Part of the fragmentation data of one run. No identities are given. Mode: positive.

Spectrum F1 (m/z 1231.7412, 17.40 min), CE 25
<mz_values>134.9745 165.1676 271.8060 286.7155 288.7434 336.3512 420.9061 436.1204 468.1952 751.0176 1085.5422 1146.5966 1231.7461</mz_values>
<intensity_values>92 81 105 106 98 102 87 97 97 92 102 112 999</intensity_values>

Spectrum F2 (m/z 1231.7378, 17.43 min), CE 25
<mz_values>172.8631 200.0721 286.0288 302.6892 339.3165 393.7520 402.8943 472.9752 606.0637 621.0746 1106.6685 1129.9066 1146.4905 1231.7413</mz_values>
<intensity_values>151 188 170 158 177 184 162 154 200 156 162 304 184 999</intensity_values>

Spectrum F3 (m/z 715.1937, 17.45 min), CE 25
<mz_values>121.0280 170.9421 202.1831 215.2057 374.6710 507.9283 599.4915 656.8652 660.1548 697.1865 706.3038</mz_values>
<intensity_values>999 133 140 134 154 142 179 141 140 837 141</intensity_values>

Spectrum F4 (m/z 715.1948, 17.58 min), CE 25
<mz_values>111.9718 121.0280 156.1631 167.0467 261.9451 339.1624 410.4932 422.2854 468.4201 471.9532 504.7307 544.4047 553.0891 557.1521 558.5454 597.6871 597.9944 662.7567 697.1859</mz_values>
<intensity_values>156 769 170 146 149 175 182 152 195 139 180 198 132 165 151 162 150 160 999</intensity_values>

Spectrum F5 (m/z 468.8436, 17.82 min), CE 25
<mz_values>133.0915 135.0531 168.8663 359.8116</mz_values>
<intensity_values>763 940 872 999</intensity_values>

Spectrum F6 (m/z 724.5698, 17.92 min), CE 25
<mz_values>119.9883 174.9205 174.9305 262.2505 279.1023 287.9469 423.8862 544.5076 624.4987 720.6274 722.4899 724.5775</mz_values>
<intensity_values>377 346 326 999 305 299 346 637 717 433 831 740</intensity_values>

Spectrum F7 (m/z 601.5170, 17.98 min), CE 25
<mz_values>135.1171 143.1382 148.1884 214.9969 244.9447 273.3376 528.8481 549.7585 562.9617 601.5172</mz_values>
<intensity_values>56 64 78 60 61 55 57 68 58 999</intensity_values>

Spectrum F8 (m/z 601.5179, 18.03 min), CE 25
<mz_values>183.2256 191.0411 191.8658 206.0181 250.8254 281.0506 398.8308 459.3266 560.4933 601.5187</mz_values>
<intensity_values>74 72 69 71 62 67 76 89 89 999</intensity_values>

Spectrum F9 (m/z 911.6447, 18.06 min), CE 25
<mz_values>195.1080 205.0902 229.1536 246.0687 251.2162 262.3152 309.1196 329.0316 333.8071 353.8185 415.9932 646.1206 686.9718 714.0013 766.2419 777.8740 780.4308</mz_values>
<intensity_values>80 75 999 69 79 77 645 82 76 76 75 91 73 67 70 80 79</intensity_values>

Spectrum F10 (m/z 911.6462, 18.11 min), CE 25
<mz_values>121.0268 159.1817 229.1537 276.7658 309.1190 409.1145 531.1780 726.7795 804.2483 829.2539 829.8962</mz_values>
<intensity_values>92 80 999 90 733 78 79 75 76 81 106</intensity_values>

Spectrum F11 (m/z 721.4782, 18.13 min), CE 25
<mz_values>107.9743 113.1125 145.9975 184.7802 233.0116 238.8993 273.0851 306.1111 407.0117 623.4948 687.1275 709.1781 721.4749</mz_values>
<intensity_values>321 363 413 379 369 340 374 344 440 999 465 373 893</intensity_values>

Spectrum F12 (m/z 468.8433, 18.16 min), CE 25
<mz_values>131.8354 190.0649 316.8413 376.0135 377.7610 378.8429 450.4118</mz_values>
<intensity_values>839 661 708 650 723 999 757</intensity_values>

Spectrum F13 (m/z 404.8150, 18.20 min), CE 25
<mz_values>113.0666 125.8965 132.0281 136.0627 170.0970 253.0520</mz_values>
<intensity_values>843 770 802 846 829 999</intensity_values>

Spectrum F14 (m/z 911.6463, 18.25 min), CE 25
<mz_values>229.1539 309.1194 376.9631 480.8458 509.7085 653.0806 687.3688</mz_values>
<intensity_values>999 660 154 130 119 122 118</intensity_values>

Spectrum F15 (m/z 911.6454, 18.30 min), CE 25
<mz_values>169.1220 195.2177 229.1535 238.8945 288.1168 309.1190 323.0833 343.6507 350.9611 384.8934 483.9018 605.8013 634.7595 644.4980 749.4284</mz_values>
<intensity_values>122 112 999 113 102 539 102 100 116 116 109 113 115 133 116</intensity_values>

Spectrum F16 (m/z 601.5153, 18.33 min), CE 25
<mz_values>124.8787 126.9152 127.0027 231.2046 317.9871 324.1518 439.5165 510.8182 577.5359 601.5161</mz_values>
<intensity_values>139 122 158 124 130 128 158 174 144 999</intensity_values>

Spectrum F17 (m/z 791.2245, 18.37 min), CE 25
<mz_values>102.8952 103.9186 105.0536 106.8593 110.1501 121.0276 131.0978 132.8593 185.2360 190.9763 213.0549 268.7383 303.7040 360.6870 372.2839 434.7997 725.4897 791.2231</mz_values>
<intensity_values>196 175 175 209 165 999 222 181 186 179 263 196 215 209 183 230 215 937</intensity_values>

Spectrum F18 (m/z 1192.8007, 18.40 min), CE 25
<mz_values>223.0324 230.1044 259.1679 289.3383 532.7283 545.8418 569.5417 823.9972 1110.4536 1129.7911</mz_values>
<intensity_values>275 267 999 277 346 250 215 283 280 497</intensity_values>

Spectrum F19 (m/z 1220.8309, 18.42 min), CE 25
<mz_values>109.0745 109.8955 132.9033 133.8204 185.9549 259.1684 282.8355 345.8569 369.2217 536.9896 554.9502 571.8105 628.6703 676.2585 872.3156 1129.8812 1172.6239</mz_values>
<intensity_values>135 146 142 170 200 999 142 156 144 148 151 178 145 151 171 336 145</intensity_values>

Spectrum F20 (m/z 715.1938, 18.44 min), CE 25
<mz_values>101.9663 121.0278 130.0832 136.8205 198.0254 214.2056 214.2115 237.0684 288.9015 338.7951 381.9971 385.3745 395.8670 407.7411 506.0444 575.5856 631.5918 682.7693 691.4605 697.1826</mz_values>
<intensity_values>138 999 138 127 141 121 122 134 151 138 134 144 143 150 190 126 138 128 163 796</intensity_values>

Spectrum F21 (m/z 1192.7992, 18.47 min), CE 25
<mz_values>123.9556 149.1856 218.7701 259.1689 356.3362 796.6619 813.2819 1035.0565 1129.8833</mz_values>
<intensity_values>441 440 363 999 320 338 450 364 610</intensity_values>

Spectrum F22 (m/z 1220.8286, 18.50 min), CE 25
<mz_values>142.9250 162.0811 259.1678 318.8195 373.8851 441.8217 711.2567 944.9986 1129.9026 1211.1567</mz_values>
<intensity_values>186 164 999 144 157 169 175 166 305 162</intensity_values>

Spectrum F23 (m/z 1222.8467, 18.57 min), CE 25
<mz_values>116.0247 149.8069 221.8510 234.2793 243.8287 259.1689 329.2209 336.7040 485.9973 563.1904 755.9854 942.7575 990.2665 1106.5635 1129.8610 1146.5323 1199.1522 1222.8456</mz_values>
<intensity_values>33 37 35 32 42 209 39 37 36 38 33 37 35 40 73 49 34 999</intensity_values>

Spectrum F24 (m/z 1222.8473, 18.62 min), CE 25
<mz_values>108.0813 135.8714 179.8880 191.1666 259.1687 306.1353 313.0883 388.3405 466.1507 530.0423 550.8894 563.2307 581.3393 619.2862 643.4440 671.7774 675.3480 729.2875 732.9644 879.0949 1129.8629 1222.8447</mz_values>
<intensity_values>16 47 13 17 46 18 15 15 17 17 18 35 20 17 17 20 23 23 14 18 26 999</intensity_values>

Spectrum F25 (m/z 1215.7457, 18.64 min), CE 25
<mz_values>135.0825 195.2301 221.1779 345.9545 576.4478 625.2253 707.0399 756.5563 993.9007 1100.2377 1129.8998 1215.7438</mz_values>
<intensity_values>47 8 8 8 10 8 9 8 9 8 15 999</intensity_values>

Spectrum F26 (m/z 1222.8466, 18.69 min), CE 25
<mz_values>135.8719 259.1679 335.9936 413.9713 465.4419 479.8557 516.9093 563.2254 675.3467 689.0416 729.2863 731.4137 785.3456 787.4705 841.4315 843.5441 1129.8987 1222.8470</mz_values>
<intensity_values>55 19 11 11 15 11 13 29 33 13 28 43 16 13 15 14 25 999</intensity_values>

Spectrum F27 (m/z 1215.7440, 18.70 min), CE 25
<mz_values>114.9426 120.9680 135.0820 140.0024 169.0130 265.9135 307.9466 317.8331 363.2476 400.2288 407.6980 451.1736 526.9103 632.5217 707.4666 749.3040 817.7418 895.5347 1054.6327 1129.9064 1215.7426</mz_values>
<intensity_values>11 10 52 10 9 9 11 10 9 12 9 11 10 9 12 11 10 12 12 21 999</intensity_values>

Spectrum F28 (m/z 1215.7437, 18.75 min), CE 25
<mz_values>102.8977 118.0334 135.0824 161.9057 208.9965 330.7646 342.0298 717.2922 842.6724 860.1680 878.6929 946.8640 1100.6783 1129.9059 1139.9351 1215.7418</mz_values>
<intensity_values>13 13 55 13 13 14 13 14 14 18 13 17 14 22 16 999</intensity_values>

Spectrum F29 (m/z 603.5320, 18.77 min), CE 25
<mz_values>123.1157 135.1162 278.9772 349.3963 430.8149 601.5176 603.5327</mz_values>
<intensity_values>40 52 46 38 45 133 999</intensity_values>

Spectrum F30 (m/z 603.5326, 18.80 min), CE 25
<mz_values>104.0075 109.1009 121.1009 142.8344 220.8789 225.1473 244.2154 251.8423 265.2511 295.7592 300.6999 409.0808 413.8286 601.5146 603.5327</mz_values>
<intensity_values>30 39 42 35 32 45 34 32 44 33 31 32 32 71 999</intensity_values>

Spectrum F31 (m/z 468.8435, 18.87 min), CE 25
<mz_values>109.7284 149.1229 156.6665 166.7447 174.4885 186.4003 215.1088 259.4691</mz_values>
<intensity_values>847 999 818 708 771 875 783 741</intensity_values>

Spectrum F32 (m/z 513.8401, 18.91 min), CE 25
<mz_values>159.9260 193.9655 204.0343 216.0633 231.0294 294.9951 465.9062</mz_values>
<intensity_values>916 844 999 859 910 942 920</intensity_values>

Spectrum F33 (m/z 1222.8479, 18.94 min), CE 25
<mz_values>100.0864 124.8577 171.8158 214.0097 219.1841 219.9744 222.1448 292.1347 712.8349 1073.4871 1129.1749 1129.8967 1222.8478</mz_values>
<intensity_values>196 182 180 194 165 166 213 171 203 176 241 456 999</intensity_values>

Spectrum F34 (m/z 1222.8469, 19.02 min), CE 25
<mz_values>119.1053 143.9328 186.0618 252.2585 263.7292 375.8072 751.4308 809.6971 829.9747 1029.8951 1155.1737 1222.8458</mz_values>
<intensity_values>174 189 176 193 180 206 236 184 214 178 187 999</intensity_values>

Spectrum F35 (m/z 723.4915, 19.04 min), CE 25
<mz_values>103.9181 120.9658 247.1532 277.8556 310.6647 329.9638 401.7599 571.3174 603.5331 625.5151 633.3970 704.1002 723.4944</mz_values>
<intensity_values>114 228 131 137 139 139 150 144 365 999 155 129 869</intensity_values>

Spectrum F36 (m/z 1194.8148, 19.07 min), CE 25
<mz_values>123.1153 144.8775 233.7332 282.2328 390.6881 505.5210 527.1028 563.2260 570.8188 590.2484 610.0417 619.2847 675.3557 729.2957 731.4153 785.3549 787.4770 799.1024 835.2606 841.4180 843.5499 898.9211 899.5919 932.7429 1129.8800 1137.5850</mz_values>
<intensity_values>201 186 210 238 198 254 193 979 248 177 204 475 745 759 999 521 334 237 245 271 315 233 325 224 420 200</intensity_values>

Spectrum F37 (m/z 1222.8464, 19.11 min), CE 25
<mz_values>103.0611 114.1566 173.9532 185.8778 210.9145 277.7832 300.7804 323.1385 371.9054 372.9492 556.4965 558.5073 615.9359 654.3249 992.5585 1083.9972 1107.0994 1129.8635 1222.8368</mz_values>
<intensity_values>466 524 439 445 421 520 497 491 514 521 498 486 537 475 497 471 446 999 808</intensity_values>

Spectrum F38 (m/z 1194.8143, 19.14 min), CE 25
<mz_values>116.9102 172.1789 181.0529 247.2923 294.2503 309.9002 349.9270 360.6547 533.8696 546.5488 563.2292 573.4263 619.2870 675.3542 729.2897 731.4097 739.0335 740.4622 747.2602 765.3387 787.4766 899.5770 908.5697 1129.9009</mz_values>
<intensity_values>309 367 377 297 339 388 330 386 368 391 999 315 785 825 950 895 396 373 343 364 482 533 331 659</intensity_values>

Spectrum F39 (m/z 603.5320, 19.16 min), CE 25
<mz_values>137.1021 180.0005 242.8273 323.2000 378.8809 464.2585 528.9311 562.7213 567.4158 601.5115 603.5328</mz_values>
<intensity_values>47 51 43 52 57 54 46 50 56 129 999</intensity_values>

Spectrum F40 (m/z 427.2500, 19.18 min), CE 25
<mz_values>238.7617 289.0587 329.7972 330.1840 356.2043 427.2505</mz_values>
<intensity_values>50 83 52 69 48 999</intensity_values>

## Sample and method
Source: Hevea brasiliensis
Acquired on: Thermo LTQ XL
Method: positive mode, reversed phase C18
Material: latex
Strain: RRIM 600
This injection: sample source: Latex; species: H. brasiliensis RRIM 600; chromatography: Reversed phase; CERI L-column3 C18 Metal-Free column (100 x 2mm, 2µm)
Project: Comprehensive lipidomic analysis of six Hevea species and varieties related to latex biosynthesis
